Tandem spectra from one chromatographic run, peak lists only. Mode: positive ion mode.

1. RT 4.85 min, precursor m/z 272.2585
-----
254.2494 [100]
123.1211 [18]
159.1304 [12]
255.2426 [9]
-----

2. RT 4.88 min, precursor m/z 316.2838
-----
280.2654 [100]
316.2877 [54]
298.2675 [40]
119.0880 [14]
111.1162 [14]
281.2620 [13]
251.2566 [13]
109.0610 [12]
260.2364 [10]
125.0795 [9]
248.2367 [8]
250.2589 [7]
253.2274 [7]
273.9782 [7]
295.0606 [7]
299.1603 [6]
278.2435 [6]
259.1160 [6]
299.2716 [5]
289.7336 [3]
-----

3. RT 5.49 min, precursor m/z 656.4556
-----
282.2793 [100]
300.2898 [63]
283.2825 [20]
301.2929 [11]
343.1398 [8]
252.2686 [7]
81.0705 [5]
227.1331 [4]
639.0880 [4]
300.1796 [3]
393.3099 [3]
300.2460 [3]
339.0870 [3]
357.1403 [3]
654.5135 [3]
634.3143 [3]
609.3561 [3]
360.1801 [3]
595.4387 [3]
247.0811 [3]
210.0290 [2]
302.1625 [2]
398.1850 [2]
302.2824 [2]
471.2747 [2]
341.0380 [2]
395.1295 [2]
314.9714 [2]
-----

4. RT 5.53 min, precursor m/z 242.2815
-----
242.2827 [100]
183.1353 [9]
-----

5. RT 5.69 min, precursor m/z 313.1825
-----
313.1802 [100]
91.0560 [46]
296.2914 [23]
198.1282 [19]
259.2250 [18]
311.2675 [16]
253.2560 [15]
185.0268 [14]
131.0790 [13]
297.0509 [10]
153.1668 [9]
293.2112 [8]
268.2539 [7]
293.2348 [5]
-----

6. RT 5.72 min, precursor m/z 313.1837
-----
313.1851 [100]
91.0537 [71]
296.2946 [57]
266.2847 [23]
185.0284 [21]
161.0116 [18]
276.1957 [15]
293.2114 [14]
259.2303 [13]
133.1077 [12]
241.0870 [11]
111.1134 [11]
159.1185 [11]
255.2299 [10]
151.1075 [9]
278.2769 [9]
171.0695 [8]
225.1579 [8]
275.1991 [8]
267.1554 [7]
177.0226 [7]
-----

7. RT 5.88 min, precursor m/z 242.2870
-----
147.1196 [100]
-----

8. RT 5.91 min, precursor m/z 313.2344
-----
313.2342 [100]
279.2285 [21]
111.1115 [12]
263.2734 [8]
269.2116 [7]
184.0822 [6]
276.1994 [6]
-----

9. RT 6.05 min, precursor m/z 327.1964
-----
91.0528 [100]
267.2588 [66]
290.1986 [36]
105.0742 [35]
161.1282 [31]
211.1404 [27]
231.0742 [27]
197.0232 [25]
171.0105 [23]
283.2049 [23]
199.0377 [19]
213.0552 [12]
-----

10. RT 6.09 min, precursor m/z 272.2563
-----
272.2540 [100]
188.1010 [8]
231.1228 [8]
237.1862 [8]
99.0764 [8]
95.0785 [7]
97.0654 [7]
161.1322 [7]
231.9583 [6]
270.3287 [5]
-----

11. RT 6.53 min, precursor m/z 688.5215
-----
688.5268 [100]
671.4898 [14]
177.1117 [11]
301.2746 [7]
414.2496 [7]
156.9830 [6]
279.1634 [6]
251.1920 [6]
257.1710 [6]
309.1874 [6]
89.0568 [5]
247.1738 [5]
175.1065 [5]
468.3229 [5]
288.1015 [5]
291.1772 [5]
125.0607 [5]
375.2620 [5]
281.2484 [5]
291.1541 [5]
385.1826 [5]
451.0241 [5]
595.2536 [5]
672.5200 [5]
117.0939 [5]
223.1552 [5]
468.2814 [5]
659.3270 [5]
-----

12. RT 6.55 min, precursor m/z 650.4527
-----
650.4551 [100]
570.4382 [11]
336.1882 [10]
177.1184 [10]
347.2681 [10]
204.0852 [9]
303.2297 [9]
207.1024 [8]
342.2683 [7]
222.2389 [7]
495.3414 [7]
172.1046 [7]
648.5639 [7]
560.3732 [6]
614.1820 [6]
183.2091 [6]
227.1792 [5]
327.2088 [5]
375.2814 [5]
455.3584 [5]
631.4584 [5]
371.2204 [5]
635.4200 [5]
233.2319 [5]
401.2191 [5]
489.2332 [5]
503.2976 [4]
171.0134 [4]
-----

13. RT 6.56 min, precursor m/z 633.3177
-----
633.3270 [100]
553.3455 [6]
133.0887 [5]
514.3847 [5]
247.1758 [4]
273.0761 [4]
285.1333 [4]
329.2566 [4]
513.4001 [4]
621.2827 [4]
244.0990 [4]
423.3875 [3]
597.1536 [3]
223.0945 [3]
140.1155 [3]
240.1005 [3]
271.2612 [3]
515.3678 [3]
258.1445 [3]
604.2810 [3]
372.2431 [3]
631.3784 [3]
465.1916 [3]
475.8065 [3]
530.4221 [3]
553.4424 [3]
513.3705 [2]
631.3433 [2]
-----

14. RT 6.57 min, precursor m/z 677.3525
-----
677.3544 [100]
558.3903 [10]
557.4031 [9]
89.0573 [8]
221.1363 [6]
557.1353 [6]
133.0863 [6]
283.2670 [6]
302.0130 [6]
386.2754 [5]
321.1349 [5]
441.3255 [5]
590.4656 [5]
245.1356 [5]
353.2422 [5]
381.2869 [5]
576.4167 [5]
675.4219 [5]
283.1162 [4]
451.3147 [4]
559.4034 [4]
575.4060 [4]
166.1277 [4]
196.1257 [4]
384.1304 [4]
393.2180 [4]
505.2716 [4]
640.4221 [4]
-----

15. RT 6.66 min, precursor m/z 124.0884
-----
124.0866 [100]
124.0375 [22]
124.2035 [1]
-----

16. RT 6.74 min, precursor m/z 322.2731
-----
322.2767 [100]
171.1096 [19]
285.2118 [12]
-----

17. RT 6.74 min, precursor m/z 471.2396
-----
471.2354 [100]
391.3387 [19]
279.0997 [10]
395.3083 [10]
469.3288 [10]
131.0866 [9]
293.2561 [8]
315.2000 [8]
324.9783 [8]
193.0326 [7]
196.1216 [7]
392.3540 [7]
450.4083 [7]
291.2225 [6]
392.2732 [6]
392.3819 [6]
452.2374 [6]
195.1214 [3]
238.2481 [3]
427.2050 [2]
-----

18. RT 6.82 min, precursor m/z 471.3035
-----
391.3424 [100]
392.3395 [41]
195.1248 [13]
89.0591 [12]
267.1915 [10]
329.3248 [9]
283.1691 [8]
295.2799 [8]
97.0632 [8]
163.1146 [8]
91.0721 [8]
235.1307 [8]
186.0795 [7]
113.0594 [7]
196.1263 [7]
427.2048 [7]
270.1551 [7]
393.3494 [7]
298.8086 [6]
355.8918 [6]
390.0713 [6]
427.2593 [6]
187.1476 [6]
468.3916 [6]
223.1016 [6]
369.1951 [6]
285.2446 [5]
451.2906 [5]
-----

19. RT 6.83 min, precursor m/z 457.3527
-----
457.3473 [100]
455.2042 [7]
398.2183 [7]
455.3572 [7]
115.9592 [6]
261.2642 [5]
398.1602 [5]
455.2375 [5]
209.0731 [5]
370.1816 [4]
407.3438 [4]
455.1471 [4]
397.1964 [3]
324.2568 [3]
-----

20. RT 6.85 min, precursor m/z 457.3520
-----
457.3483 [100]
118.1225 [15]
397.1965 [9]
388.2282 [8]
351.2042 [6]
437.3580 [5]
224.1516 [4]
225.0976 [3]
271.2471 [3]
298.8702 [2]
-----

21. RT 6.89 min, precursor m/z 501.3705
-----
501.3777 [100]
304.1949 [10]
257.1518 [9]
203.1289 [8]
123.0762 [8]
432.1862 [8]
309.2021 [8]
332.1723 [8]
285.3537 [6]
255.1088 [6]
261.2054 [6]
211.1261 [6]
197.1380 [6]
355.3181 [5]
457.2973 [5]
245.0590 [5]
333.2436 [5]
267.1528 [5]
499.3139 [5]
460.2661 [5]
303.2217 [4]
468.4355 [4]
284.7812 [3]
441.2137 [3]
-----

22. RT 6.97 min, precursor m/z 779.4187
-----
779.4203 [100]
659.4634 [11]
678.4799 [10]
693.9897 [8]
659.4987 [7]
679.4789 [4]
777.4851 [4]
699.5235 [4]
660.4763 [4]
438.3111 [3]
199.1498 [2]
700.5239 [2]
431.3068 [2]
677.4714 [2]
159.1045 [2]
330.2468 [2]
625.4066 [2]
391.2942 [2]
746.4434 [2]
385.1199 [2]
212.9920 [2]
456.3380 [2]
228.9123 [2]
311.1975 [2]
329.3170 [2]
771.4347 [2]
394.2007 [2]
294.2500 [2]
-----

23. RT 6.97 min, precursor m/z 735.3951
-----
735.3949 [100]
615.4432 [20]
616.4465 [9]
635.4664 [5]
391.2748 [3]
634.4595 [3]
733.4674 [3]
655.4859 [2]
733.5104 [2]
311.2958 [2]
655.5341 [2]
102.0674 [2]
409.3025 [2]
117.0924 [2]
720.3902 [2]
177.1027 [2]
632.4512 [2]
219.0877 [2]
329.3099 [2]
95.0826 [2]
399.2049 [2]
170.1303 [2]
232.2053 [2]
329.1756 [2]
371.1544 [2]
617.4260 [2]
289.1994 [2]
250.2250 [1]
-----

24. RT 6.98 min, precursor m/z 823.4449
-----
823.4398 [100]
703.4935 [18]
723.5179 [8]
207.0979 [7]
721.5155 [6]
722.5164 [6]
363.1519 [6]
743.5789 [5]
441.2298 [5]
554.3287 [5]
704.5001 [5]
821.5342 [5]
239.0823 [4]
245.0411 [4]
264.2012 [4]
339.2828 [4]
321.1554 [4]
461.2598 [4]
765.3862 [4]
743.5319 [4]
227.1266 [4]
243.1158 [4]
516.3149 [4]
177.1122 [4]
785.5193 [4]
284.2630 [4]
616.3420 [3]
162.9706 [3]
-----

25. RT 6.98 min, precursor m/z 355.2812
-----
355.2804 [100]
331.3044 [34]
332.3028 [10]
297.1240 [8]
147.0813 [6]
231.1175 [5]
121.0711 [5]
77.0068 [5]
353.1941 [4]
353.2584 [4]
95.0138 [4]
145.1036 [3]
249.2541 [3]
135.0839 [3]
332.0021 [2]
272.7681 [2]
139.0247 [2]
335.7606 [1]
313.2856 [1]
-----

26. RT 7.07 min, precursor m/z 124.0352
-----
124.0345 [100]
116.9730 [82]
107.0599 [81]
-----

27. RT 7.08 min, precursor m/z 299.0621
-----
299.0626 [100]
283.0302 [34]
248.9899 [29]
267.9979 [28]
226.0456 [24]
92.0596 [18]
225.0413 [18]
207.0302 [18]
267.0012 [18]
279.2245 [18]
165.0832 [17]
272.2265 [17]
256.2654 [15]
88.9302 [15]
140.1175 [15]
96.0800 [14]
297.2286 [14]
228.1539 [14]
281.0489 [14]
282.0486 [13]
284.0287 [13]
243.1733 [13]
249.9789 [12]
181.0167 [12]
209.0303 [12]
249.9956 [11]
240.2347 [11]
225.0137 [8]
-----

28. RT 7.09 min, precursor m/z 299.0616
-----
299.0611 [100]
283.0345 [15]
248.9902 [15]
281.0470 [13]
265.0135 [12]
284.0305 [11]
137.0679 [9]
109.1053 [9]
225.0455 [9]
249.9981 [8]
269.9966 [7]
266.9957 [7]
281.0718 [7]
257.2460 [6]
256.2626 [5]
282.0476 [4]
281.2108 [4]
227.0348 [2]
-----

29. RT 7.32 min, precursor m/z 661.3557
-----
661.3550 [100]
659.4337 [10]
541.4108 [8]
542.4150 [3]
581.4018 [2]
581.4641 [2]
133.0895 [1]
239.0920 [1]
265.0997 [1]
557.4013 [1]
582.4864 [1]
652.4301 [1]
313.1646 [1]
325.2687 [1]
359.2260 [1]
561.4280 [1]
583.4701 [1]
659.2647 [1]
362.2859 [1]
243.1202 [1]
450.7389 [1]
176.1390 [1]
293.2549 [1]
453.3572 [1]
498.3866 [1]
289.2219 [1]
311.2547 [1]
332.1774 [1]
-----

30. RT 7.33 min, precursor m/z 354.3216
-----
354.3168 [100]
331.3031 [75]
332.3036 [46]
313.2907 [18]
99.0622 [15]
131.0838 [14]
100.0632 [14]
245.2310 [13]
230.1424 [10]
331.0322 [10]
350.3114 [9]
181.1239 [9]
253.2804 [8]
212.2023 [7]
336.3266 [7]
334.0980 [6]
102.0329 [6]
333.3022 [4]
-----

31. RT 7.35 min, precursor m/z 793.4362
-----
793.4324 [100]
673.4966 [7]
675.4761 [3]
674.4908 [3]
790.5043 [3]
693.4992 [3]
485.2488 [3]
691.4961 [3]
713.5444 [3]
169.0336 [3]
213.1473 [3]
692.5023 [3]
353.1908 [2]
187.0946 [2]
165.0706 [2]
278.1491 [2]
129.0934 [2]
345.2022 [2]
490.3604 [2]
538.3547 [2]
661.3554 [2]
493.2169 [2]
769.3451 [2]
265.1770 [2]
283.1115 [2]
207.1764 [2]
714.4926 [2]
147.0559 [2]
-----

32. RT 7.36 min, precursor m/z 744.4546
-----
647.4728 [100]
648.4742 [35]
649.4850 [11]
643.5235 [4]
228.1052 [4]
189.1636 [3]
194.1273 [3]
603.4402 [3]
432.3687 [3]
285.2845 [3]
742.2971 [3]
171.1197 [3]
283.2630 [3]
123.0346 [3]
725.2047 [2]
742.0838 [2]
247.1257 [2]
309.1865 [2]
193.1312 [2]
243.1292 [2]
255.2328 [2]
358.2065 [2]
-----

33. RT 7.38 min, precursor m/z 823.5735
-----
823.5741 [100]
730.5530 [4]
820.6385 [3]
821.5137 [2]
277.1814 [2]
821.6362 [2]
177.1658 [2]
368.1383 [2]
730.6051 [1]
819.6178 [1]
820.8015 [1]
253.1820 [1]
778.5061 [1]
242.1140 [1]
193.1633 [1]
307.1459 [1]
451.2289 [1]
459.1785 [1]
469.2494 [1]
177.1124 [1]
89.0610 [1]
193.1416 [1]
254.8617 [1]
125.0936 [1]
131.0654 [1]
173.1330 [1]
467.2318 [1]
249.1057 [1]
-----

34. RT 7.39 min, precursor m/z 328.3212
-----
328.3177 [100]
311.2908 [36]
109.0982 [11]
207.1329 [10]
288.2250 [8]
310.3037 [8]
286.0424 [6]
-----

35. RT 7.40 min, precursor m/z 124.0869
-----
124.0883 [100]
123.0910 [24]
124.0347 [5]
124.1791 [3]
-----

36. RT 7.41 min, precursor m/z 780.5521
-----
780.5516 [100]
133.0862 [5]
693.9869 [4]
227.1217 [3]
776.4791 [2]
271.1684 [2]
449.9728 [2]
736.0416 [2]
686.5486 [2]
327.1924 [2]
579.3932 [2]
123.1212 [2]
221.1490 [2]
705.9456 [2]
279.1675 [2]
299.2899 [2]
655.4214 [2]
778.9813 [2]
613.3256 [2]
263.1965 [2]
269.1871 [2]
431.1694 [2]
139.1490 [2]
245.9294 [2]
777.6207 [2]
329.2267 [2]
507.2672 [2]
675.4253 [2]
-----

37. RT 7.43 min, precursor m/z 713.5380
-----
713.5472 [100]
227.1231 [63]
133.0832 [47]
177.1090 [46]
299.2999 [35]
311.2014 [30]
343.3208 [28]
117.0943 [26]
89.0575 [24]
161.1156 [24]
441.2661 [24]
456.2989 [24]
354.2220 [23]
259.1671 [22]
475.3990 [22]
211.2433 [20]
313.1407 [20]
267.1189 [20]
165.1119 [19]
283.2707 [19]
545.4127 [19]
311.2985 [18]
339.1798 [18]
233.1517 [18]
575.0649 [18]
353.2137 [17]
569.4236 [17]
221.1308 [17]
-----

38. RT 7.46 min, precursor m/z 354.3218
-----
331.3031 [100]
354.3196 [91]
332.3049 [32]
95.0182 [16]
333.2970 [15]
314.2909 [14]
77.0075 [11]
313.2932 [10]
131.0912 [10]
199.1452 [9]
111.0588 [8]
124.0886 [8]
295.2831 [7]
99.0614 [7]
83.0314 [7]
97.0450 [6]
293.2723 [6]
251.2706 [5]
117.0705 [5]
253.2826 [5]
259.2174 [5]
350.3054 [5]
177.0221 [5]
329.2906 [4]
349.3183 [3]
-----

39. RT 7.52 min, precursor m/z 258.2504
-----
258.2527 [100]
103.0744 [38]
89.0640 [27]
177.1562 [25]
131.1044 [24]
205.1829 [20]
239.2373 [19]
173.1489 [17]
155.0375 [15]
217.0961 [14]
215.2046 [14]
159.1342 [12]
-----

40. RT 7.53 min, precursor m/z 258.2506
-----
258.2518 [100]
139.1040 [49]
201.1191 [35]
121.0869 [34]
89.0600 [33]
151.0786 [29]
99.0856 [28]
191.0214 [26]
103.0736 [25]
235.1519 [25]
238.2233 [18]
163.1872 [8]
-----

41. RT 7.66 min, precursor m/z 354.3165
-----
354.3175 [100]
331.3040 [83]
313.2876 [29]
332.3029 [18]
95.0138 [12]
99.0628 [11]
349.3184 [8]
121.0702 [6]
131.0914 [5]
117.0747 [5]
315.2981 [5]
283.1201 [4]
314.2958 [4]
333.3099 [4]
111.0671 [4]
193.1410 [4]
270.2294 [4]
221.1224 [4]
271.2387 [4]
191.9798 [3]
77.0045 [3]
350.3509 [3]
289.2635 [3]
271.7627 [3]
331.7415 [2]
330.9292 [2]
330.3208 [2]
-----

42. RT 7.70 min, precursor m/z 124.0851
-----
124.0867 [100]
124.0375 [14]
124.3874 [4]
-----

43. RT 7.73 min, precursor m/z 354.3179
-----
331.3026 [100]
354.3161 [47]
332.3095 [19]
313.2947 [14]
99.0626 [11]
349.3102 [10]
97.0471 [9]
131.0878 [8]
314.3009 [5]
253.1034 [4]
95.0137 [3]
147.0815 [3]
113.0797 [3]
245.2375 [3]
285.2648 [3]
259.2388 [3]
338.2737 [3]
295.2871 [2]
85.1018 [2]
350.3027 [2]
335.2978 [2]
209.1216 [2]
201.1622 [2]
265.1903 [2]
333.3116 [2]
154.1654 [2]
-----

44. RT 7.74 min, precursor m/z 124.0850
-----
124.0868 [100]
124.0359 [17]
123.0945 [15]
124.1577 [2]
124.1358 [2]
-----

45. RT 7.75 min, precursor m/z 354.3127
-----
331.3006 [100]
313.2923 [23]
332.3057 [20]
147.0836 [15]
117.0712 [14]
349.3104 [9]
113.0776 [9]
333.3143 [7]
99.0623 [6]
103.0204 [6]
111.1220 [6]
131.0878 [6]
153.1625 [5]
93.0384 [5]
77.0056 [4]
173.1419 [4]
111.0731 [4]
251.2806 [4]
97.0458 [4]
192.1426 [4]
281.1358 [4]
149.0977 [4]
99.1121 [4]
271.2465 [3]
95.0166 [3]
352.3007 [3]
140.1543 [3]
111.0627 [3]
-----

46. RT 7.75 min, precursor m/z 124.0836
-----
124.0868 [100]
124.0357 [7]
123.0937 [3]
-----

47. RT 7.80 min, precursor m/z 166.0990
-----
166.0955 [100]
124.0890 [29]
151.0080 [12]
-----

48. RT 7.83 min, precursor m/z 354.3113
-----
331.2974 [100]
332.3034 [32]
131.0930 [18]
99.0607 [13]
313.2849 [12]
113.0796 [10]
314.3054 [9]
313.3153 [8]
127.1513 [8]
132.0912 [7]
117.0798 [7]
135.0781 [6]
85.0476 [6]
155.1202 [6]
261.2243 [6]
296.1395 [6]
111.1175 [5]
147.0828 [5]
121.0445 [5]
329.2913 [5]
349.3126 [5]
210.1868 [4]
97.0457 [4]
97.1015 [4]
337.2282 [4]
205.1333 [3]
319.2053 [3]
283.7640 [2]
-----

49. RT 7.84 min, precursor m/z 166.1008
-----
166.0979 [100]
124.0847 [39]
103.0527 [6]
-----

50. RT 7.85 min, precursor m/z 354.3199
-----
331.3011 [100]
354.3193 [75]
313.2923 [18]
349.3142 [13]
332.3075 [12]
99.0606 [11]
314.2981 [10]
333.3036 [9]
147.0766 [7]
117.0706 [5]
79.0197 [5]
95.0176 [4]
165.0959 [4]
241.1914 [4]
187.1526 [4]
113.0810 [4]
245.2303 [4]
97.0464 [4]
131.0863 [4]
139.1549 [3]
337.2883 [3]
154.1057 [3]
253.2893 [3]
101.0438 [3]
337.2120 [3]
189.1036 [3]
295.2805 [3]
276.2437 [3]
-----

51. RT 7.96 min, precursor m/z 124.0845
-----
124.0867 [100]
107.0645 [3]
-----

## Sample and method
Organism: Homo sapiens
Mass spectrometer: maXis
Preparation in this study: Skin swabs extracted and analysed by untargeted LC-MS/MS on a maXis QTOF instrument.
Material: skin swab
Clinical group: psoriasis
Study: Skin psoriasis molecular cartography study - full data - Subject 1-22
